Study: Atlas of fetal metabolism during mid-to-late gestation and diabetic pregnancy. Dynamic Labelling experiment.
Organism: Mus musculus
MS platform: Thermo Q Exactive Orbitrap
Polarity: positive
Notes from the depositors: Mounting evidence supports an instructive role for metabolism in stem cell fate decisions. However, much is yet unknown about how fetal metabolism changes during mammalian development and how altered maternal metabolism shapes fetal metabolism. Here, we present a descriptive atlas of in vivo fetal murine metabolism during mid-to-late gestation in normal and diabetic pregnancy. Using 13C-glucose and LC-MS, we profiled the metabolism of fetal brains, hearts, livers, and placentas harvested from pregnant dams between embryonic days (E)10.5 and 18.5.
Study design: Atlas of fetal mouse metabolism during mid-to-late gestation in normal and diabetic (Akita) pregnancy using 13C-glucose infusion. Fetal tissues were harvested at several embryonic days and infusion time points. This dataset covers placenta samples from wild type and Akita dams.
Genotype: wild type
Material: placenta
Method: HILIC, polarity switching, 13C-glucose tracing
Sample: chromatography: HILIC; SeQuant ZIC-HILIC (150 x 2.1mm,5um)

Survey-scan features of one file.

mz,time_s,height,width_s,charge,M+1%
147.0762,331,2.8e4,20,-,-
230.1380,331,2.3e4,20,-,-
153.0536,331,2.3e4,17,-,-
217.1539,331,1.9e4,14,-,-
257.0738,331,1.8e4,17,-,-
212.0778,331,1.8e4,24,-,-
209.0684,331,1.7e4,60,-,-
104.1073,331,1.6e4,56,-,-
190.0125,331,1.5e4,14,-,-
304.1746,331,1.4e4,14,-,-
159.1127,331,1.4e4,40,-,-
234.1846,331,1.3e4,60,-,-
369.0221,331,1.3e4,60,-,-
135.0300,331,1.2e4,14,-,-
380.1726,331,9.9e3,34,-,-
125.0962,331,9.8e3,56,-,-
219.1741,331,9.6e3,34,-,-
198.1124,331,9.5e3,53,-,-
616.1746,331,9.2e3,31,-,-
153.0909,331,8.9e3,37,-,-
224.1273,331,8.6e3,27,-,-
354.2090,331,7.5e3,34,-,-
139.0751,331,7.2e3,34,-,-
228.2316,331,6.7e3,31,-,-
205.0902,331,6.0e3,17,-,-
135.0802,331,5.7e3,27,-,-
196.0809,331,5.3e3,43,-,-
112.1250,331,5.2e3,27,-,-
198.1235,334,1.1e5,17,1,9
162.0499,334,7.3e4,17,-,-
84.0813,334,6.6e4,16,-,-
278.1228,334,4.8e4,16,-,-
81.0452,334,4.0e4,17,-,-
500.2957,334,3.6e4,17,-,-
96.0811,334,3.5e4,17,-,-
155.0102,334,2.4e4,13,-,-
99.0556,334,2.4e4,60,-,-
220.1326,334,1.9e4,60,-,-
356.2169,334,1.9e4,17,-,-
197.0534,334,1.8e4,17,-,-
174.0759,334,1.8e4,20,-,-
136.0617,334,1.7e4,59,-,-
283.1646,334,1.5e4,56,-,-
168.0653,334,1.4e4,40,-,-
150.0771,334,1.4e4,20,-,-
244.1109,334,1.3e4,13,-,-
373.1370,334,1.3e4,13,-,-
80.0500,334,1.2e4,40,-,-
240.1419,334,1.2e4,56,-,-
341.1730,334,1.2e4,13,-,-
196.0634,334,1.1e4,13,-,-
111.0808,334,1.1e4,34,-,-
102.1281,334,1.0e4,37,-,-
118.0999,334,9.7e3,17,-,-
145.1051,334,9.7e3,31,-,-
396.1675,334,8.1e3,24,-,-
108.0810,334,7.6e3,34,-,-
112.1186,334,6.7e3,27,-,-
422.1829,334,6.5e3,14,-,-
194.0981,334,6.3e3,37,-,-
216.1225,338,8.8e4,29,1,13
212.1031,338,8.1e4,27,-,-
234.1331,338,6.7e4,19,1,14
288.2024,338,6.4e4,23,1,14
213.0940,338,5.7e4,62,-,-
167.1541,338,5.0e4,19,-,-
116.1434,338,3.3e4,16,-,-
260.1962,338,3.2e4,19,-,-
423.1818,338,3.1e4,50,-,-
83.0609,338,2.8e4,62,-,-
147.0473,338,2.8e4,13,-,-
262.0903,338,2.4e4,16,-,-
259.1281,338,2.3e4,16,-,-
416.0269,338,1.3e4,43,-,-
150.1276,338,1.2e4,13,-,-
252.0478,338,1.2e4,56,-,-
717.3844,338,1.1e4,27,-,-
210.1124,338,9.4e3,46,-,-
100.0396,338,8.6e3,53,-,-
153.1021,338,7.8e3,37,-,-
169.0857,338,7.2e3,34,-,-
101.0601,338,6.9e3,40,-,-
94.0655,338,6.8e3,37,-,-
578.2720,338,6.5e3,23,-,-
615.9882,338,6.4e3,17,-,-
194.1021,341,3.9e4,13,-,-
313.1749,341,3.9e4,62,-,-
146.1173,341,3.8e4,13,-,-
192.0865,341,2.2e4,33,-,-
177.0868,341,2.0e4,29,-,-
382.8757,341,9.3e3,50,-,-
171.1378,341,7.4e3,34,-,-
127.1117,341,7.4e3,37,-,-
327.0072,341,7.0e3,40,-,-
124.1121,341,6.3e3,37,-,-
155.0813,341,6.1e3,13,-,-
177.1275,341,5.5e3,30,-,-
188.0915,344,2.6e4,20,-,-
212.1213,344,2.0e4,19,-,-
265.1387,344,1.3e4,13,-,-
